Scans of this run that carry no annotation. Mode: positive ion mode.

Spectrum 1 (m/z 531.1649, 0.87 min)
peak_list = [(455.1688, 100), (531.1595, 43), (455.2554, 17), (487.2819, 12), (451.1615, 9)]

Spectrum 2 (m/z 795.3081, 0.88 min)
peak_list = [(453.1677, 100), (455.1678, 56), (531.1642, 34), (381.1088, 28), (455.2568, 10), (487.2816, 6), (795.3152, 6)]

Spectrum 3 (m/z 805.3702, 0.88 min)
peak_list = [(453.1676, 100), (437.1937, 92), (805.3669, 29), (381.1104, 21), (455.1680, 19), (391.1821, 14), (531.1672, 13), (795.3174, 6)]

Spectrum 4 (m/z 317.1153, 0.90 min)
peak_list = [(317.1141, 100), (133.0641, 75), (300.2590, 28), (149.0243, 11), (251.1322, 7), (282.2308, 4), (274.9736, 4), (282.2497, 4), (250.1878, 4), (251.1124, 4), (286.2081, 4), (127.1122, 3), (235.1660, 3), (136.9518, 3)]

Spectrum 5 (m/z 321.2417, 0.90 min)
peak_list = [(317.1166, 100), (321.2371, 61), (300.2602, 28), (133.0639, 17), (251.1243, 11), (286.2171, 6), (317.1753, 6), (317.2100, 5), (149.0220, 5), (317.2816, 5), (257.1969, 4)]

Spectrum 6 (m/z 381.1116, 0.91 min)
peak_list = [(365.1360, 100), (381.1084, 93), (163.0747, 16), (317.1146, 9), (321.2378, 7)]

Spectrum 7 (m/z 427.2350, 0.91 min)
peak_list = [(381.1110, 100), (365.1366, 97), (343.1292, 95), (399.1946, 65), (59.0631, 49), (251.1275, 47), (287.0669, 21), (227.0460, 18), (385.2006, 17), (317.1176, 17), (119.0851, 16), (133.0645, 15), (399.2318, 14), (175.0139, 6)]

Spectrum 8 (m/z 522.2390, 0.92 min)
peak_list = [(449.1476, 100), (393.0853, 36), (522.2375, 18), (337.0208, 10), (381.1096, 5), (427.2352, 5), (343.1317, 5), (260.9932, 4)]

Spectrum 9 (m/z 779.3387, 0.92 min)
peak_list = [(449.1483, 100), (437.1903, 46), (393.0848, 42), (365.1345, 38), (522.2374, 13), (779.3404, 11), (337.0214, 11), (381.1092, 5), (260.9917, 5)]

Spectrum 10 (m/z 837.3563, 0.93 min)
peak_list = [(437.1913, 100), (453.1651, 86), (365.1350, 66), (423.1542, 65), (449.1460, 61), (495.2088, 58), (393.0871, 20), (779.3360, 19), (837.3630, 16), (522.2438, 11), (381.1091, 7), (652.5406, 7), (337.0205, 5)]

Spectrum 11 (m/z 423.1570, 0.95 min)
peak_list = [(423.1563, 100), (163.0749, 61), (343.1542, 17), (406.1642, 5), (360.1793, 3), (350.1009, 3)]

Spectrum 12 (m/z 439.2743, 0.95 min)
peak_list = [(423.1558, 100), (119.0855, 29), (261.1119, 9), (343.1543, 6), (406.1600, 5), (133.0638, 4)]

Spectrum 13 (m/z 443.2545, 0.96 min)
peak_list = [(423.1547, 100), (439.1993, 68), (443.2533, 46), (59.0629, 38), (261.1107, 15), (119.0856, 7), (406.1638, 4), (343.1523, 4), (147.1150, 4)]

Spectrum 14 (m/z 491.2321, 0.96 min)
peak_list = [(423.1573, 100), (443.2535, 93), (491.2308, 74), (439.1965, 54), (59.0626, 40), (443.1182, 39), (439.2475, 26), (261.1093, 13), (443.2040, 9), (443.3515, 6), (409.1675, 5), (439.1376, 5), (147.1155, 4)]

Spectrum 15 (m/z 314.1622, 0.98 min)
peak_list = [(274.2742, 100), (149.0227, 19), (150.0262, 15), (91.0548, 11), (92.0579, 7), (256.2636, 6), (206.0881, 5)]

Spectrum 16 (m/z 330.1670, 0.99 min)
peak_list = [(149.0232, 100), (313.1437, 62), (91.0549, 47), (205.0857, 37), (274.2744, 13)]

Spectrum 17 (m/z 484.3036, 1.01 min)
peak_list = [(457.2556, 100), (419.1845, 60), (484.3083, 43), (88.1131, 26), (161.1315, 21), (467.3560, 15), (133.0864, 10), (327.1981, 10), (457.1724, 8), (457.3396, 8), (251.1289, 7), (385.2000, 6), (355.2127, 4)]

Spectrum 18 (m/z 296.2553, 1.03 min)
peak_list = [(149.0232, 100), (279.1631, 12), (205.0853, 11), (296.2572, 7), (121.0302, 5)]

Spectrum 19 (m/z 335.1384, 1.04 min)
peak_list = [(318.2998, 100), (256.2604, 32), (299.2583, 28), (318.1192, 6)]

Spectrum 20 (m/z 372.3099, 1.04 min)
peak_list = [(335.1255, 100), (318.3012, 45), (372.3112, 22), (59.0630, 19), (299.2578, 11), (256.2630, 10), (337.1805, 6), (133.0649, 5)]

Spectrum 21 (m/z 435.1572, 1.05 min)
peak_list = [(435.1560, 100), (335.1251, 23), (372.3085, 14), (318.3001, 11), (372.1995, 5), (337.1790, 4), (372.2428, 3), (299.2557, 3), (256.2642, 2), (355.2834, 2), (355.1112, 1), (187.1120, 1), (119.0863, 1), (133.0678, 1)]

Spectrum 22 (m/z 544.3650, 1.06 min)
peak_list = [(503.2270, 100), (435.1577, 76), (184.0726, 33), (88.1118, 23), (520.2599, 11), (447.1670, 10), (217.0991, 8), (520.3326, 7), (335.1255, 5)]

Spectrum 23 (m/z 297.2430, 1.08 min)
peak_list = [(150.0259, 100), (149.0240, 80), (151.0278, 75), (297.2464, 20), (281.1620, 17), (279.2305, 12), (235.1694, 12), (207.0962, 9), (281.2478, 9), (206.0868, 9), (133.0648, 8), (281.1944, 7), (269.2125, 6), (121.0289, 6)]

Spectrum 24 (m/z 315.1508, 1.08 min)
peak_list = [(299.2579, 100), (150.0257, 65), (149.0226, 57), (151.0296, 51), (91.0556, 25), (279.2424, 19), (263.2383, 19), (299.2162, 18), (281.1661, 18), (235.1678, 18), (207.0926, 18), (92.0587, 17), (186.9993, 17), (280.1635, 16)]

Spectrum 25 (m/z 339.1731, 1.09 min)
peak_list = [(321.2411, 100), (337.2149, 64), (283.1104, 17), (133.0648, 15), (227.0498, 14), (299.2607, 12), (187.1094, 11), (159.1159, 8), (274.9735, 7), (337.1164, 7), (59.0630, 7), (279.0970, 6), (281.1626, 6), (337.1397, 5)]

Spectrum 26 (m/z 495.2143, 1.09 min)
peak_list = [(495.2148, 100), (321.2422, 78), (337.2140, 41), (283.1100, 26), (299.2559, 18), (227.0491, 16), (337.1822, 15), (339.2224, 14), (337.1295, 11), (339.1708, 9), (184.0749, 9), (339.2700, 7), (477.3121, 6), (263.2335, 6)]

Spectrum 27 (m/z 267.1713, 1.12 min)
peak_list = [(98.9853, 100), (149.0233, 35), (267.1717, 34), (155.0465, 33), (211.1079, 25), (263.1291, 15), (263.2332, 5), (133.0654, 4), (198.9838, 4)]

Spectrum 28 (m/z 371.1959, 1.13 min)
peak_list = [(59.0627, 100), (317.1154, 70), (351.1038, 46), (366.2592, 31), (371.1948, 26), (300.2585, 20), (313.1436, 15), (366.2816, 13), (149.0223, 11), (279.0957, 9), (351.1930, 8), (185.1320, 8), (205.0889, 7), (351.2450, 7)]

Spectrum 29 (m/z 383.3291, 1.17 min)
peak_list = [(274.2748, 100), (383.3334, 65), (301.1435, 48), (325.2256, 35), (133.0651, 18), (249.1134, 13), (369.2035, 12), (176.1082, 12), (369.2257, 8), (337.2272, 8), (231.1014, 6), (369.2559, 6), (325.2876, 6), (256.2670, 5)]

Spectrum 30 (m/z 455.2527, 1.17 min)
peak_list = [(448.3437, 100), (59.0632, 18), (455.2549, 11), (383.3326, 7), (301.1440, 5), (274.2719, 5)]

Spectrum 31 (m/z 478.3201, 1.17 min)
peak_list = [(448.3410, 100), (478.3210, 71), (455.2532, 23), (455.1676, 22), (383.3332, 7)]

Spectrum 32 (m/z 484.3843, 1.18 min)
peak_list = [(478.3190, 100), (448.3412, 74), (455.1684, 18), (484.3870, 13), (455.2479, 12), (467.3550, 5), (88.1136, 5), (434.2684, 4)]

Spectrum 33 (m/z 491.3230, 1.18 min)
peak_list = [(478.3197, 100), (491.3211, 83), (448.3457, 73), (455.2520, 17), (455.1675, 16), (184.0735, 16), (484.3886, 12), (467.3607, 12), (484.3635, 6), (484.3422, 4), (383.3352, 4)]

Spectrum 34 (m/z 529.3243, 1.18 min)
peak_list = [(491.3216, 100), (478.3210, 62), (448.3443, 47), (529.3229, 41), (184.0748, 24), (484.3833, 16), (59.0630, 16), (455.2603, 9), (455.1681, 8), (467.3562, 7), (434.2594, 4), (383.3234, 4)]

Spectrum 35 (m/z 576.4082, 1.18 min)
peak_list = [(491.3237, 100), (529.3215, 64), (478.3211, 58), (448.3448, 49), (576.4089, 22), (184.0729, 13), (484.3767, 10), (455.2439, 9), (434.2536, 9), (455.1758, 9), (529.4138, 7), (559.3872, 7), (455.1524, 5), (491.1853, 5)]

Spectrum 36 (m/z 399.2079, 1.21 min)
peak_list = [(397.2012, 100), (207.1021, 26), (263.1280, 24), (299.1611, 19), (135.0802, 17), (199.0734, 14), (301.1422, 14), (399.2119, 11), (133.0642, 10), (119.0855, 6), (199.1105, 5), (317.1140, 4)]

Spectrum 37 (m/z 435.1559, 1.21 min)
peak_list = [(397.2004, 100), (435.1539, 91), (399.2517, 82), (299.1605, 28), (263.1286, 19), (199.0725, 17), (207.1022, 13), (301.1433, 12), (399.1974, 11), (317.1172, 7), (399.3276, 5)]

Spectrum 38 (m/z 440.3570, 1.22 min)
peak_list = [(435.1574, 100), (397.2020, 79), (399.2498, 77), (299.1625, 24), (399.2112, 20), (423.3331, 13), (199.0709, 12), (301.1421, 11), (440.3632, 11), (263.1259, 10), (207.1000, 10), (317.1158, 8), (435.2639, 7), (418.2248, 6)]

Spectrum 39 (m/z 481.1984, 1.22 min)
peak_list = [(481.1999, 100), (435.1573, 69), (457.2951, 61), (397.2010, 47), (399.2511, 42), (161.1338, 14), (440.3573, 14), (299.1631, 11), (440.3117, 10), (263.1271, 10), (423.3327, 8), (440.2782, 8), (457.3452, 7), (435.2692, 5)]

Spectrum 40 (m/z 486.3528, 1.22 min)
peak_list = [(481.1995, 100), (435.1554, 45), (457.2992, 34), (397.1995, 33), (399.2507, 29), (88.1135, 16), (486.3545, 12), (457.2574, 9), (440.3527, 7), (423.3481, 7), (161.1306, 6), (423.2598, 6), (299.1708, 6), (440.3001, 4)]

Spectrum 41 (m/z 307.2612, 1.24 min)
peak_list = [(133.0647, 100), (143.0875, 11), (151.0773, 6), (249.1560, 6), (119.0818, 5), (142.0712, 4), (249.1884, 4), (59.0654, 4)]

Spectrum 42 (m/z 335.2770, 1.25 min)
peak_list = [(319.1644, 100), (249.1086, 39), (231.1009, 36), (319.1172, 27), (133.0620, 21), (292.2552, 19), (307.2732, 17), (309.2366, 17), (319.1915, 12), (319.3088, 12), (309.2070, 12), (309.2536, 12), (159.1181, 11), (249.1920, 10)]

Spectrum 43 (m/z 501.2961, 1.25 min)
peak_list = [(59.0635, 100), (501.2942, 78), (335.1277, 40), (319.1706, 22), (335.2488, 9), (335.2212, 8), (231.1053, 7), (249.1064, 7), (249.1625, 7), (292.2613, 6), (309.2497, 6), (119.0836, 5), (151.0944, 5), (159.1254, 5)]

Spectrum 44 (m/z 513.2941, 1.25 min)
peak_list = [(501.2970, 100), (513.3002, 40), (59.0635, 29), (319.1695, 24), (335.2560, 17), (335.1208, 15), (335.1350, 10), (501.3864, 9), (319.1065, 8), (249.1109, 6), (335.2191, 6), (319.2722, 5), (309.2128, 5), (133.0633, 5)]

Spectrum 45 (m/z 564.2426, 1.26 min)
peak_list = [(542.4250, 100), (501.2931, 73), (133.0646, 63), (413.1968, 48), (542.3373, 44), (371.2256, 27), (513.2894, 26), (547.2642, 23), (525.1808, 21), (513.3113, 16), (279.1225, 15), (335.1272, 15), (119.0839, 15), (319.1678, 13)]

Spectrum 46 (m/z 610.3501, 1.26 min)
peak_list = [(568.3391, 100), (610.3505, 42), (184.0724, 42), (606.3063, 17), (550.3331, 8)]

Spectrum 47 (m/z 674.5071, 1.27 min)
peak_list = [(568.3358, 100), (610.3463, 68), (184.0735, 46), (674.4976, 27), (606.3047, 14), (550.3241, 6)]

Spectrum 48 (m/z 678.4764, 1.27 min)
peak_list = [(568.3392, 100), (610.3550, 72), (678.4788, 54), (674.5111, 42), (184.0737, 30), (606.3139, 16), (133.0842, 7), (550.3365, 5), (661.4446, 4), (542.4184, 4)]

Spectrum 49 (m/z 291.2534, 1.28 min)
peak_list = [(271.2046, 100), (133.0663, 98), (271.1573, 97), (239.1584, 62), (197.0909, 40), (163.0705, 27), (121.1025, 26), (151.0928, 22), (177.1345, 19), (141.0909, 17), (185.1193, 15), (239.1374, 14), (239.2029, 11), (229.2134, 11)]

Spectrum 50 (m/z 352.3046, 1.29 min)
peak_list = [(119.0852, 100), (279.1748, 73), (249.1641, 42), (74.0981, 35), (314.2091, 30), (297.2438, 25), (161.0956, 25), (314.2278, 21), (279.2308, 19), (297.2564, 19), (150.0278, 18), (149.0252, 16), (191.1027, 14), (143.0825, 13)]

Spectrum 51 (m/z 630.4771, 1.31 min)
peak_list = [(526.2909, 100), (385.2746, 100), (413.2680, 47), (630.4813, 40), (554.2878, 38), (431.1739, 13), (465.2306, 11), (371.1923, 6), (508.2770, 6), (133.0863, 5)]

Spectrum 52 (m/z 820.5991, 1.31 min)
peak_list = [(820.5974, 100), (526.2900, 57), (385.2710, 50), (630.4748, 34), (413.2681, 21), (554.2885, 14), (635.3892, 10), (133.0851, 7), (465.2204, 6), (371.1978, 6), (177.1093, 5), (431.1706, 5), (459.2801, 5), (554.4299, 3)]

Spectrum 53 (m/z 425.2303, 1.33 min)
peak_list = [(133.0655, 100), (325.2310, 56), (176.1048, 32), (269.2081, 30), (269.2437, 22), (291.1641, 16), (135.0775, 13), (141.0921, 12), (365.1899, 10), (59.0625, 7), (325.1167, 7), (325.1715, 7), (325.2844, 7), (175.1156, 5)]

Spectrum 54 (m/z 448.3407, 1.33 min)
peak_list = [(431.1728, 100), (448.3399, 96), (425.2162, 35), (375.1096, 16), (325.2257, 16), (133.0648, 15), (425.1451, 10), (223.0512, 10), (319.0437, 9), (325.2766, 7), (269.2371, 7), (269.2094, 7), (176.1075, 6), (335.1772, 5)]

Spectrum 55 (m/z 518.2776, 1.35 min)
peak_list = [(184.0727, 100), (496.3389, 95), (471.2764, 13), (489.2271, 12), (415.2115, 11), (431.1769, 9), (159.0656, 7), (448.3390, 7), (381.2993, 6), (249.1087, 5), (416.2153, 5), (88.1128, 5), (478.3191, 5), (472.2804, 5)]

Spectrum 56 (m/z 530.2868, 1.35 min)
peak_list = [(496.3400, 100), (184.0731, 59), (389.2711, 30), (518.3168, 27), (530.2911, 25), (415.2149, 17), (471.2746, 12), (431.1751, 10), (381.2997, 10), (472.2772, 9), (518.3773, 9), (441.3316, 8), (448.3347, 8), (489.2325, 7)]

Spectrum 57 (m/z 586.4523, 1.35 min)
peak_list = [(496.3388, 100), (530.2317, 78), (586.4509, 63), (389.2675, 50), (184.0724, 44), (530.2893, 42), (530.3342, 39), (471.2744, 18), (489.2268, 16), (518.2877, 15), (518.3159, 14), (448.3482, 12), (569.4156, 12), (133.0853, 11)]

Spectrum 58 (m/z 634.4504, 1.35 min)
peak_list = [(634.4516, 100), (586.4508, 46), (530.2311, 28), (496.3389, 25), (586.3515, 24), (586.2336, 17), (389.2704, 15), (530.2827, 14), (184.0722, 14), (617.4244, 14), (530.3239, 12), (133.0873, 9), (518.3239, 7), (569.4171, 7)]

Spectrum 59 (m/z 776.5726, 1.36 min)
peak_list = [(732.5471, 100), (776.5735, 83), (547.3321, 18), (634.4516, 17), (591.3577, 9), (133.0853, 7), (177.1121, 5), (586.4490, 4)]

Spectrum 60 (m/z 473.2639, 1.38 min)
peak_list = [(400.3424, 100), (473.2650, 54), (59.0635, 30), (341.2712, 5)]

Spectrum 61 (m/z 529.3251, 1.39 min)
peak_list = [(400.3432, 100), (473.2645, 79), (529.3215, 14), (59.0637, 6)]

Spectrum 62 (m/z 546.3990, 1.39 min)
peak_list = [(546.3988, 100), (400.3418, 84), (473.2650, 77), (529.3605, 58), (184.0719, 18), (133.0848, 7), (403.2321, 7), (177.1115, 5), (388.2946, 5), (291.2311, 5), (341.2714, 4), (165.0889, 4)]

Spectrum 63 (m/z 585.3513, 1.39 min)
peak_list = [(546.3918, 100), (473.2646, 40), (400.3409, 40), (529.3720, 27), (585.3573, 26), (184.0730, 14), (529.3229, 9), (291.2290, 5), (59.0636, 5), (403.2305, 5)]

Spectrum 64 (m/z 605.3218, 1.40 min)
peak_list = [(590.4228, 100), (605.3163, 62), (546.3965, 32), (573.3965, 22), (585.3486, 20), (585.2218, 20), (529.3695, 18), (400.3416, 17), (473.2647, 14), (59.0622, 12), (291.2306, 8)]

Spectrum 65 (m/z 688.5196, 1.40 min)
peak_list = [(688.5189, 100), (644.4942, 67), (503.3039, 17), (459.2804, 17), (133.0857, 7), (177.1117, 5), (590.4231, 5), (605.3221, 4)]

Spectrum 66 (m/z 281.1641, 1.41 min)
peak_list = [(150.0252, 100), (151.0273, 98), (149.0230, 66), (207.0936, 11), (122.0294, 8), (251.1933, 8), (281.1637, 8), (121.0303, 7), (206.0960, 6), (251.1658, 4)]

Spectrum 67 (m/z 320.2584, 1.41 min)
peak_list = [(151.0278, 100), (150.0269, 76), (149.0218, 72), (207.0928, 18), (206.0935, 8), (281.1992, 7), (320.2571, 7), (281.1708, 6), (123.0301, 5), (281.1249, 5), (251.1940, 4)]

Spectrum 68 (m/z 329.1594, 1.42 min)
peak_list = [(151.0294, 100), (150.0269, 88), (149.0228, 54), (281.2068, 24), (320.2605, 17), (207.0934, 15), (187.1099, 14), (59.0626, 12), (98.9857, 12), (281.1646, 11), (205.0846, 11), (157.0161, 10), (129.0173, 9), (174.9882, 9)]

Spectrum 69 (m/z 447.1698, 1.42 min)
peak_list = [(185.0799, 100), (259.1524, 62), (329.1620, 56), (447.1692, 55), (403.2333, 49), (157.0127, 39), (129.0179, 38), (139.0022, 38), (273.0947, 31), (361.2208, 30), (217.0344, 26), (213.0749, 21), (403.3945, 19), (269.1361, 12)]

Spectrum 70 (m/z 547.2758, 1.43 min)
peak_list = [(502.3714, 100), (489.2244, 56), (485.3471, 55), (547.2728, 35), (447.1643, 28), (530.3736, 24), (485.2859, 19), (59.0629, 17), (119.0869, 15), (359.2021, 14), (506.2733, 13), (369.1639, 12), (184.0719, 12), (490.3517, 12)]

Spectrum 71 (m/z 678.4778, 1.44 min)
peak_list = [(547.3951, 100), (502.3677, 70), (547.2725, 43), (678.4797, 41), (489.2256, 35), (530.3780, 32), (485.3456, 26), (447.1744, 22), (184.0722, 21), (502.3029, 14), (291.2293, 11), (485.2940, 10), (403.2214, 9), (359.2104, 8)]

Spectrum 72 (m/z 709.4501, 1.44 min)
peak_list = [(709.4502, 100), (547.3942, 23), (678.4767, 22), (502.3730, 17), (485.3443, 8), (489.2284, 8), (530.3747, 7), (547.2766, 7), (184.0740, 3), (485.2879, 3), (547.3475, 3), (678.4052, 3), (661.4617, 3), (506.2781, 3)]

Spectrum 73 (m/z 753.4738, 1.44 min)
peak_list = [(709.4473, 100), (753.4711, 55), (678.4785, 13), (547.4023, 10), (502.3672, 6), (547.2731, 6), (485.3456, 5), (530.3787, 4)]

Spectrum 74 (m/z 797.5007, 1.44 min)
peak_list = [(753.4734, 100), (709.4530, 93), (797.4972, 57), (678.4872, 9), (547.4028, 7), (502.3748, 7), (489.2262, 4)]

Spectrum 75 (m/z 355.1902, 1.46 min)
peak_list = [(301.1407, 100), (332.3318, 69), (317.1136, 42), (240.2648, 12), (273.1795, 9), (149.0197, 7), (149.0609, 6), (355.1859, 5), (159.1166, 4)]

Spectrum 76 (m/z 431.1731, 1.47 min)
peak_list = [(358.3690, 100), (431.1732, 17), (301.1429, 13), (332.3306, 7), (309.2054, 5), (317.1185, 5)]

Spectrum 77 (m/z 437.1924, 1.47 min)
peak_list = [(437.1936, 100), (358.3680, 100), (431.1758, 30), (301.1415, 9), (431.2650, 7), (332.3318, 7), (375.1089, 4), (317.1147, 4), (309.2088, 4)]

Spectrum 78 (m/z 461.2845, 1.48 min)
peak_list = [(437.1919, 100), (441.1910, 56), (358.3709, 43), (59.0625, 34), (431.1809, 18), (437.2626, 8), (441.2747, 6), (441.2452, 4)]

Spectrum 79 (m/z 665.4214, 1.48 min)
peak_list = [(600.4688, 100), (665.4228, 42), (415.2542, 31), (547.2665, 5), (583.4440, 5), (177.1124, 4)]

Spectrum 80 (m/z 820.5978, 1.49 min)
peak_list = [(665.4249, 100), (600.4688, 97), (820.5981, 51), (415.2555, 23), (547.2691, 5)]

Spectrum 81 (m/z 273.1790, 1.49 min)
peak_list = [(273.1772, 100), (256.2228, 14), (115.0825, 12), (59.0620, 10), (57.0715, 10), (143.0710, 7), (85.1056, 2), (171.1627, 2), (55.0579, 1)]

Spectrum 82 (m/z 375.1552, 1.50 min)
peak_list = [(189.1274, 100), (314.3414, 90), (133.0655, 39), (273.1815, 17), (173.0586, 14), (375.1569, 14), (157.1016, 13), (142.0780, 8), (225.0898, 7), (339.1906, 6), (297.2406, 5), (339.2162, 4)]

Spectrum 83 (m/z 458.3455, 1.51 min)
peak_list = [(425.2148, 100), (441.3223, 24), (314.3431, 20), (458.3494, 20), (315.1811, 15), (189.1282, 12), (365.1924, 10), (133.0859, 6), (375.1647, 4), (121.0644, 4)]

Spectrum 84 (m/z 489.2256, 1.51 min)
peak_list = [(425.2149, 100), (441.3214, 37), (458.3462, 36), (314.3415, 20), (315.1783, 17), (375.1641, 10), (365.1894, 8), (189.1284, 8), (209.1192, 7), (119.0864, 5), (291.2353, 5)]

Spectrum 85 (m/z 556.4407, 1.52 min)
peak_list = [(556.4415, 100), (371.2282, 36), (522.3585, 19), (496.3411, 19), (184.0734, 12), (133.0861, 10), (177.1120, 6), (539.4164, 5), (89.0610, 3), (478.3316, 2), (327.2027, 2), (221.1382, 2)]

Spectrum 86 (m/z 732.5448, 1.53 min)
peak_list = [(732.5477, 100), (621.3964, 62), (577.3699, 27), (556.4391, 24), (547.3326, 12), (371.2279, 6), (133.0855, 5), (621.2711, 4), (177.1121, 3)]

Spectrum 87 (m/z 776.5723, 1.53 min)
peak_list = [(732.5474, 100), (621.3946, 36), (776.5701, 32), (547.3329, 17), (556.4423, 13), (577.3686, 12), (177.1111, 4)]

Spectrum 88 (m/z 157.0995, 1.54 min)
peak_list = [(149.0235, 100), (142.0770, 23), (157.1008, 17), (141.0688, 15), (115.0539, 6)]

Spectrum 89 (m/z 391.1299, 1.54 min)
peak_list = [(159.1164, 100), (149.0223, 99), (133.0653, 21), (157.1003, 14), (205.1215, 10), (144.0957, 10), (141.0715, 10), (355.1950, 10), (323.2558, 9), (167.0343, 9), (391.1259, 8), (372.2125, 7), (142.0775, 7), (309.1832, 7)]

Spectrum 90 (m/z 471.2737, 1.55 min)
peak_list = [(400.3421, 100), (119.0858, 20), (397.2985, 14), (471.2715, 12), (414.3232, 7), (271.1487, 7), (341.2686, 6), (271.1637, 5), (397.2084, 5), (414.2734, 5), (59.0646, 5)]

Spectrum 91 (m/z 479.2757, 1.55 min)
peak_list = [(400.3428, 100), (479.2724, 17), (271.1541, 11), (471.2773, 10), (397.2914, 10), (341.2656, 8), (414.3300, 6), (397.3151, 6), (391.2859, 6), (471.4137, 4), (391.1318, 4)]

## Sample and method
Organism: Mus musculus
Time: 1 year old
Genotype: Abca1/Abcg1 double knockout, cone specific
Material: retinal tissue
Title: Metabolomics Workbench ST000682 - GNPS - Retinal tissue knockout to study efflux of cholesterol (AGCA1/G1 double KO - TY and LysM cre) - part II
